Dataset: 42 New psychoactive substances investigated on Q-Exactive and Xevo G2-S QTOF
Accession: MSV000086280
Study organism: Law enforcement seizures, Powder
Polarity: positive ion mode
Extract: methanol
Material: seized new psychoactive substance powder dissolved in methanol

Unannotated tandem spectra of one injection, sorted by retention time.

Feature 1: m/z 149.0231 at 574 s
- 59.0504		22
- 64.9281		225
- 68.9832		31
- 73.0659		37
- 82.0151		57
- 82.9393		17
- 86.9943		65
- 87.0451		34
- 89.0603		257
- 100.0248		139
- 105.0037		81
- 105.9556		52
- 110.0101		25
- 118.0366		58
- 123.9646		1000
- 124.9694		48
- 128.0194		396
- 134.0609		19
- 135.1058		24
- 146.0299		102
- 146.9804		84
- 149.0236		102

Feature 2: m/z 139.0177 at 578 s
- 56.9657		1000
- 70.9926		66
- 92.1157		83
- 95.0868		89
- 97.0660		84
- 98.9846		729
- 121.0413		293
- 137.1172		104

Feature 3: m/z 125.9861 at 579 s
- 81.0711		74
- 84.9609		44
- 88.0175		21
- 106.0665		29
- 124.0407		35
- 124.0777		192
- 124.0870		1000

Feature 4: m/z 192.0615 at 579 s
- 59.0500		96
- 68.9836		33
- 82.0152		60
- 86.9943		77
- 100.0249		150
- 101.0268		24
- 102.0223		20
- 105.0037		75
- 110.0103		128
- 111.0117		18
- 118.0352		50
- 123.0156		13
- 128.0194		1000
- 129.0222		154
- 130.0184		115
- 146.0298		197
- 147.0310		31
- 148.0294		25
- 149.0254		16
- 151.0353		87
- 152.0388		14
- 169.0479		14

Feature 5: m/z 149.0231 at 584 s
- 59.0503		16
- 64.9281		225
- 68.9834		20
- 73.0662		44
- 82.0153		44
- 82.9393		12
- 86.9942		53
- 87.0454		18
- 89.0604		238
- 100.0249		170
- 105.0038		89
- 105.9555		59
- 110.0106		58
- 118.0367		70
- 123.9646		1000
- 124.9695		50
- 128.0195		409
- 134.0617		40
- 135.1055		20
- 146.0297		83
- 146.9805		90
- 149.0233		114

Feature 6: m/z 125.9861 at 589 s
- 67.0988		22
- 81.0713		132
- 83.0618		28
- 84.9611		126
- 86.0613		24
- 106.0665		31
- 124.0778		179
- 124.0871		1000

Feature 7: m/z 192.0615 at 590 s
- 59.0500		91
- 68.9836		28
- 82.0145		67
- 86.9943		79
- 100.0249		150
- 101.0268		16
- 102.0235		15
- 105.0037		75
- 106.0057		12
- 110.0091		130
- 111.0117		20
- 118.0352		46
- 128.0195		1000
- 129.0222		163
- 130.0185		114
- 146.0299		221
- 147.0311		31
- 148.0274		24
- 149.0251		11
- 151.0354		96
- 152.0391		17
- 169.0480		13

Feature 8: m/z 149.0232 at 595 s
- 64.9280		263
- 68.9835		22
- 73.0661		25
- 82.0151		46
- 82.9392		18
- 86.9944		59
- 88.0405		21
- 89.0613		236
- 100.0249		186
- 105.0049		101
- 105.9554		52
- 110.0097		31
- 118.0352		80
- 123.9646		1000
- 124.9696		50
- 128.0195		385
- 134.0616		21
- 135.1058		47
- 146.0318		94
- 146.9824		76
- 147.0926		35
- 149.0235		107

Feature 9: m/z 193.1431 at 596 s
- 59.0500		114
- 68.9836		27
- 82.0144		59
- 86.9942		78
- 89.0603		47
- 100.0249		160
- 101.0269		21
- 102.0225		31
- 105.0037		90
- 110.0103		132
- 112.0079		19
- 118.0352		59
- 128.0194		1000
- 129.0205		179
- 130.0185		203
- 146.0298		212
- 147.0312		44
- 148.0292		44
- 151.0352		97
- 152.0385		20
- 153.0347		20
- 169.0482		20

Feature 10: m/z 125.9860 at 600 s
- 70.0741		20
- 81.0711		37
- 83.0620		43
- 84.9610		43
- 86.0617		24
- 109.0771		34
- 124.0407		34
- 124.0780		160
- 124.0871		1000

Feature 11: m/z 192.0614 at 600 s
- 59.0500		89
- 68.9836		33
- 82.0144		59
- 86.9942		72
- 87.9950		15
- 100.0248		162
- 101.0269		18
- 102.0234		15
- 105.0036		71
- 110.0090		125
- 111.0113		18
- 112.0078		15
- 118.0352		58
- 128.0194		1000
- 129.0221		159
- 130.0184		115
- 146.0298		215
- 147.0331		35
- 148.0292		23
- 151.0353		102
- 152.0390		19
- 169.0477		14

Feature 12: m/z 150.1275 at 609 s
- 68.9836		43
- 73.0658		12
- 82.0153		69
- 86.9943		63
- 87.9949		11
- 89.0603		481
- 100.0248		238
- 105.0037		132
- 107.0725		11
- 110.0103		48
- 118.0366		100
- 123.0151		18
- 123.0418		14
- 128.0194		540
- 129.0224		55
- 134.0618		60
- 135.1064		40
- 146.0298		155
- 147.0331		13
- 148.0883		10
- 148.1139		53
- 150.1277		1000

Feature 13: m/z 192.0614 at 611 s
- 59.0500		85
- 68.9836		32
- 82.0144		54
- 86.9942		76
- 100.0248		162
- 101.0269		21
- 102.0234		16
- 105.0036		76
- 110.0089		119
- 111.0113		17
- 112.0079		17
- 118.0354		56
- 123.0155		15
- 128.0194		1000
- 129.0221		152
- 130.0184		106
- 146.0298		229
- 147.0328		45
- 148.0292		25
- 151.0353		111
- 152.0363		19
- 169.0481		16

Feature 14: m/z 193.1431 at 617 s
- 59.0500		101
- 68.9836		28
- 82.0144		64
- 86.9942		77
- 89.0603		48
- 100.0248		182
- 101.0256		29
- 102.0224		41
- 105.0036		94
- 110.0090		133
- 111.0113		21
- 112.0065		26
- 118.0365		52
- 128.0194		1000
- 129.0204		192
- 130.0168		239
- 146.0298		228
- 147.0329		41
- 148.0291		46
- 151.0353		98
- 152.0366		24
- 153.0347		21

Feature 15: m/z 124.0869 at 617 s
- 56.9661		67
- 70.0140		16
- 79.0185		199
- 79.0559		13
- 83.0615		36
- 84.9609		21
- 88.0246		201
- 92.1189		14
- 96.0458		9
- 97.0300		10
- 106.0666		39
- 122.0966		853
- 124.0870		1000

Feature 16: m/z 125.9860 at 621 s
- 71.0504		24
- 81.0712		42
- 83.0619		33
- 84.9608		54
- 106.0663		33
- 109.0777		25
- 124.0779		130
- 124.0872		1000

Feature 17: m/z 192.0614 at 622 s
- 59.0500		83
- 68.9836		30
- 82.0144		66
- 86.9943		76
- 100.0248		180
- 101.0272		18
- 102.0223		22
- 105.0036		81
- 110.0103		132
- 111.0116		19
- 112.0078		13
- 118.0352		50
- 128.0194		1000
- 129.0223		156
- 130.0185		119
- 146.0298		206
- 147.0329		40
- 148.0272		22
- 151.0353		98
- 152.0387		17
- 153.0344		12
- 169.0478		13

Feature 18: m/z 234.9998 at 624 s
- 59.0503		93
- 101.0602		507
- 109.0657		70
- 152.9489		411
- 155.0720		104
- 170.9579		979
- 172.9788		96
- 192.0833		121
- 193.1342		99
- 193.9762		70
- 194.0968		1000
- 217.1101		120

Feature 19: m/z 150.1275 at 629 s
- 59.0504		13
- 68.9834		20
- 73.0661		14
- 82.0153		57
- 86.9943		67
- 87.0455		11
- 89.0603		399
- 100.0259		188
- 101.0267		12
- 105.0038		103
- 106.0662		11
- 110.0105		47
- 118.0353		83
- 123.0150		18
- 128.0210		467
- 129.0220		17
- 134.0618		57
- 134.0978		12
- 135.1056		19
- 146.0318		121
- 148.1138		36
- 150.1278		1000

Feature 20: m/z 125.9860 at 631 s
- 57.0783		17
- 64.0097		19
- 67.0735		20
- 81.0713		83
- 83.0618		42
- 84.9610		49
- 102.1298		18
- 109.0775		23
- 124.0782		132
- 124.0871		1000

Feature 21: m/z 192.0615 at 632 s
- 59.0500		96
- 68.9836		28
- 82.0144		62
- 86.9942		83
- 100.0248		159
- 101.0267		22
- 102.0224		21
- 105.0037		73
- 110.0090		139
- 111.0112		24
- 112.0077		13
- 118.0351		52
- 119.0372		13
- 123.0155		12
- 128.0193		1000
- 129.0205		162
- 130.0183		116
- 146.0297		222
- 147.0312		33
- 148.0270		23
- 151.0353		98
- 152.0366		24

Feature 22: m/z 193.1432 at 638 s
- 59.0500		96
- 68.9836		27
- 82.0144		58
- 86.9943		75
- 88.9918		17
- 89.0604		44
- 100.0249		160
- 101.0268		28
- 102.0224		37
- 105.0037		79
- 110.0103		117
- 111.0115		22
- 112.0080		35
- 118.0353		53
- 128.0195		1000
- 129.0222		199
- 130.0169		224
- 146.0299		214
- 147.0330		41
- 148.0293		50
- 151.0354		91
- 153.0348		20

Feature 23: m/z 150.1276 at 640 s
- 59.0504		16
- 68.9803		7
- 68.9835		34
- 73.0661		16
- 82.0153		36
- 86.9933		77
- 87.0451		11
- 89.0603		396
- 100.0249		197
- 101.0269		19
- 105.0036		102
- 110.0104		53
- 118.0351		100
- 123.0414		10
- 128.0194		462
- 129.0224		53
- 134.0618		56
- 134.0971		12
- 135.1056		20
- 146.0299		102
- 148.1142		41
- 150.1278		1000

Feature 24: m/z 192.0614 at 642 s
- 59.0500		83
- 68.9829		24
- 82.0144		50
- 86.9942		68
- 100.0248		157
- 101.0256		20
- 102.0233		16
- 105.0037		73
- 110.0090		119
- 111.0113		18
- 118.0352		58
- 123.0153		13
- 128.0194		1000
- 129.0221		166
- 130.0168		126
- 146.0298		208
- 147.0309		33
- 148.0272		23
- 149.0252		14
- 151.0353		95
- 152.0368		21
- 169.0485		17

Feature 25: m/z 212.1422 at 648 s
- 84.9611		508
- 86.9571		44
- 86.9651		38
- 87.9570		34
- 88.0762		316
- 88.9532		1000
- 93.0715		44
- 95.0866		34
- 102.9713		55
- 106.9647		155
- 107.0868		30
- 109.0661		31
- 124.9749		39
- 125.9880		32
- 129.9808		102
- 143.9967		179
- 147.9917		222
- 169.0662		198
- 177.1300		34
- 182.0753		38
- 195.1411		38
- 197.1004		168

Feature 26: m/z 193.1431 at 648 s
- 59.0500		99
- 68.9836		37
- 82.0145		60
- 86.9943		80
- 89.0605		40
- 100.0248		190
- 101.0270		25
- 102.0224		35
- 105.0038		88
- 110.0103		145
- 111.0113		25
- 112.0067		29
- 118.0352		57
- 128.0194		1000
- 129.0222		208
- 130.0186		190
- 146.0298		208
- 147.0331		40
- 148.0293		46
- 151.0353		96
- 152.0383		20
- 153.0350		21

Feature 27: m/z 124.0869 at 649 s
- 52.8936		10
- 56.9660		23
- 70.0135		11
- 79.0185		130
- 83.0615		13
- 88.0247		124
- 92.1154		16
- 96.0456		17
- 97.0297		24
- 100.0250		13
- 106.0669		73
- 122.0967		1000
- 124.0871		985

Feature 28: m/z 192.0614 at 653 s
- 59.0500		91
- 68.9829		27
- 82.0145		58
- 86.9942		70
- 100.0248		164
- 101.0268		22
- 102.0233		18
- 105.0037		78
- 110.0103		126
- 111.0117		16
- 112.0078		12
- 118.0353		52
- 123.0155		20
- 128.0194		1000
- 129.0205		156
- 130.0184		116
- 146.0299		229
- 147.0331		36
- 148.0292		24
- 151.0354		109
- 152.0365		19
- 169.0481		17

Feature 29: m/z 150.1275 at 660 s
- 59.0503		9
- 68.9836		26
- 73.0660		12
- 82.0151		33
- 86.9942		43
- 89.0603		312
- 100.0248		143
- 101.0266		7
- 105.0047		56
- 107.0732		9
- 110.0104		36
- 118.0351		53
- 123.0154		8
- 128.0194		304
- 129.0222		33
- 133.0872		8
- 134.0601		46
- 135.1061		31
- 141.0523		7
- 146.0298		72
- 148.1121		46
- 150.1278		1000

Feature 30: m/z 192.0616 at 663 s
- 59.0500		99
- 68.9829		47
- 82.0144		90
- 86.9942		108
- 100.0248		237
- 101.0258		35
- 102.0225		29
- 105.0037		129
- 106.0056		16
- 110.0103		135
- 111.0113		19
- 118.0352		78
- 123.0420		17
- 128.0194		1000
- 129.0221		163
- 130.0185		130
- 146.0298		237
- 147.0329		31
- 148.0272		29
- 151.0354		114
- 152.0385		20
- 153.0344		16

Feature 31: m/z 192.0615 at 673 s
- 59.0500		126
- 68.9829		46
- 82.0144		88
- 86.9942		107
- 87.9948		12
- 100.0248		208
- 101.0269		29
- 105.0037		129
- 110.0103		113
- 111.0110		11
- 118.0351		67
- 119.0369		12
- 123.0156		22
- 123.0416		21
- 128.0194		1000
- 129.0220		173
- 130.0169		127
- 146.0298		198
- 147.0308		41
- 151.0354		114
- 152.0389		25
- 169.0481		24

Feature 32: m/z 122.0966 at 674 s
- 122.0966		1000

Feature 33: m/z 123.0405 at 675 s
- 79.0190		603
- 81.0713		603
- 83.0619		1000
- 106.0667		645

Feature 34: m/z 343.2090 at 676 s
- 89.0607		93
- 133.0872		59
- 153.8592		59
- 186.8089		62
- 240.2353		132
- 343.2095		1000

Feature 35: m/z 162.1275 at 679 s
- 100.0260		225
- 102.9676		30
- 118.0361		44
- 146.0853		101
- 162.1277		1000

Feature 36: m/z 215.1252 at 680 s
- 80.9491		26
- 88.0770		88
- 92.1142		42
- 92.1193		44
- 129.0289		25
- 149.1316		30
- 150.9937		27
- 169.0683		226
- 173.0819		32
- 181.1239		95
- 197.0970		216
- 199.1340		28
- 213.1464		59
- 215.1253		1000

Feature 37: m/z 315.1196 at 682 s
- 55.0552		60
- 57.0710		66
- 81.0714		80
- 83.0868		116
- 88.1011		55
- 92.1181		162
- 95.0504		75
- 95.0870		110
- 97.0662		50
- 107.0863		62
- 134.0831		59
- 221.8181		56
- 279.2048		66
- 279.2342		123
- 313.2390		87
- 315.1202		1000

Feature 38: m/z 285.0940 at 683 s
- 61.0902		25
- 92.1172		63
- 95.0630		29
- 95.9538		31
- 100.0771		75
- 253.0724		468
- 254.0743		49
- 265.0999		39
- 267.0889		40
- 268.0916		1000
- 268.2634		449
- 269.0993		174
- 285.0945		851

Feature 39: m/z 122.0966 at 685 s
- 79.0555		8
- 122.0967		1000

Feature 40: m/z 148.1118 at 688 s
- 64.9281		217
- 82.9389		14
- 105.9542		50
- 122.9715		11
- 123.9646		1000
- 124.9692		26
- 135.1061		28
- 148.1121		314

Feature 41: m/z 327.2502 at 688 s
- 51.9228		28
- 95.0507		141
- 98.9847		1000
- 100.9818		34
- 165.8495		35
- 174.9941		54
- 281.1939		32
- 293.2158		75
- 327.2500		750

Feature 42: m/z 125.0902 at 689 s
- 81.0708		25
- 83.0611		197
- 123.0931		1000
- 123.1012		536
- 125.0906		355

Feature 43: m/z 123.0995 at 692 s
- 83.0611		175
- 92.1155		93
- 107.0741		46
- 123.1014		1000

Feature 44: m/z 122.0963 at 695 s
- 122.0966		1000

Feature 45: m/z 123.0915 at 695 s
- 83.0611		116
- 123.0931		1000

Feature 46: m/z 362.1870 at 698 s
- 50.9449		14
- 61.0753		14
- 62.9622		14
- 70.9512		15
- 82.0349		15
- 89.0611		99
- 90.9773		766
- 92.1159		28
- 119.0865		22
- 147.0805		1000
- 148.0858		115
- 151.0964		156
- 158.9640		277
- 197.1928		18
- 201.8329		20
- 226.9516		195
- 317.0463		18

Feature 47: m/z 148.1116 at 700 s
- 64.9281		195
- 82.9392		11
- 92.1163		11
- 105.9555		68
- 121.9674		11
- 123.9646		1000
- 124.9694		27
- 133.9605		11
- 135.1060		34
- 148.1120		376

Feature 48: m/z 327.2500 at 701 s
- 69.0713		37
- 81.0710		37
- 95.0506		142
- 95.0871		48
- 98.9847		1000
- 130.9686		38
- 293.2144		69
- 327.2506		781

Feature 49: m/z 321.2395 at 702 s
- 51.9337		158
- 58.9120		153
- 81.0711		180
- 92.1184		279
- 97.0472		159
- 154.1187		207
- 184.8912		338
- 299.0681		308
- 319.2301		1000

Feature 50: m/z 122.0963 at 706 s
- 83.0615		11
- 122.0966		1000

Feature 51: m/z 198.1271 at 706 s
- 62.9831		61
- 69.0711		14
- 74.0972		360
- 83.0869		19
- 90.9773		1000
- 100.0763		121
- 129.9889		38
- 158.1559		22
- 195.1746		11
- 198.1279		814

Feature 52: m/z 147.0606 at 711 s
- 62.9299		153
- 64.9281		183
- 103.9560		49
- 105.9542		64
- 121.9664		666
- 122.9699		34
- 123.9645		1000
- 124.9682		21
- 133.9602		11
- 144.9821		117

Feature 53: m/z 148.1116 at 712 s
- 64.9280		181
- 82.9391		13
- 105.9554		57
- 121.9671		23
- 122.9710		14
- 123.9645		1000
- 124.9692		28
- 135.1057		30
- 148.1120		456

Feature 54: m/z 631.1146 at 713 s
- 58.9798		50
- 61.9969		55
- 73.0168		54
- 265.8812		68
- 291.3289		61
- 631.1118		1000

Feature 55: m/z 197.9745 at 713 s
- 62.9831		55
- 72.0457		12
- 74.0971		334
- 83.0868		10
- 90.9772		1000
- 100.0763		112
- 117.1031		10
- 121.1027		11
- 129.9892		41
- 139.1144		11
- 158.1557		33
- 169.0676		19

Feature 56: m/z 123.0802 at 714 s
- 83.0610		536
- 123.0823		1000

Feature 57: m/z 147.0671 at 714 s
- 62.9299		116
- 64.9280		191
- 82.9386		26
- 103.9561		24
- 105.9541		79
- 121.9664		529
- 122.9699		36
- 123.9645		1000
- 124.9679		27
- 144.9821		78

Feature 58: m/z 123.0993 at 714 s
- 83.0610		354
- 92.1187		73
- 123.1012		1000

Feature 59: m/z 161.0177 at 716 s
- 58.9376		42
- 72.0822		188
- 74.0400		41
- 80.9492		150
- 89.0409		40
- 90.9772		1000
- 92.1161		71
- 146.0857		177
- 149.9804		40
- 157.1113		52

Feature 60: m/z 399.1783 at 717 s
- 74.0976		98
- 95.0175		174
- 95.0869		43
- 115.0466		40
- 142.9399		156
- 296.2950		1000
- 297.3031		225
- 310.3154		196
- 397.3239		516
- 399.1797		562

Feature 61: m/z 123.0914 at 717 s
- 83.0609		174
- 123.0931		1000

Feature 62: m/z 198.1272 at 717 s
- 62.9826		54
- 74.0972		245
- 83.0872		11
- 90.9772		1000
- 100.0761		79
- 129.9893		42
- 169.0668		11
- 198.1278		595

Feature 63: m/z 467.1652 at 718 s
- 61.0095		24
- 74.0976		39
- 89.0602		227
- 92.1181		37
- 133.0877		113
- 142.9405		132
- 149.0252		49
- 211.2070		88
- 239.1522		113
- 283.1778		60
- 357.6875		37
- 399.1788		1000
- 400.1882		169
- 401.1822		43
